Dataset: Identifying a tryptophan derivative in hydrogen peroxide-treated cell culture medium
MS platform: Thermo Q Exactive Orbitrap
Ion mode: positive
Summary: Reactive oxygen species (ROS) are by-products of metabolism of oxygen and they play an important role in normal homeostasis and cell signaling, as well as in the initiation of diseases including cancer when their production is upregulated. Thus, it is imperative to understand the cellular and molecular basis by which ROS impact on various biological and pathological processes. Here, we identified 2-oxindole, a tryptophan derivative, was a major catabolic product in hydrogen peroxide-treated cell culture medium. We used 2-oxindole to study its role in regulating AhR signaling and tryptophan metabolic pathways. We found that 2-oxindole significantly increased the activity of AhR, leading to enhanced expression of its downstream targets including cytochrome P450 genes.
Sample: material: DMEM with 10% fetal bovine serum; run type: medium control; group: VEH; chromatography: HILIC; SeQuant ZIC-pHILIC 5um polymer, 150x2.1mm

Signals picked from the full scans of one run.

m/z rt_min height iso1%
201.159 3.40 5.4e4 -
83.049 3.40 5.2e4 -
189.112 3.40 4.8e4 -
131.070 3.40 4.5e4 -
142.122 3.40 3.2e4 -
212.038 3.43 1.2e5 -
172.116 3.43 9.2e4 -
184.133 3.43 7.0e4 -
194.084 3.43 6.7e4 -
154.086 3.43 4.7e4 -
166.086 3.45 1.1e5 -
239.030 3.45 7.8e4 -
250.050 3.48 2.5e5 -
212.204 3.48 1.4e5 -
212.020 3.48 7.4e4 -
161.074 3.48 6.5e4 -
333.953 3.48 3.8e4 -
87.045 3.48 3.4e4 -
203.955 3.48 2.7e4 -
123.040 3.50 2.9e5 -
238.164 3.50 2.1e5 -
190.107 3.50 1.3e5 -
186.112 3.50 1.3e5 -
354.143 3.50 1.2e5 -
331.955 3.50 8.5e4 -
139.050 3.50 8.5e4 -
332.946 3.50 8.4e4 -
191.139 3.50 7.9e4 -
147.112 3.50 7.6e4 -
307.114 3.50 7.5e4 -
138.091 3.50 5.0e4 -
164.981 3.50 4.7e4 -
226.128 3.50 4.0e4 -
445.164 3.50 3.9e4 -
122.006 3.50 3.7e4 -
216.134 3.50 3.7e4 -
315.157 3.50 3.1e4 -
330.947 3.52 2.0e5 -
300.991 3.52 1.1e5 -
190.049 3.52 1.1e5 -
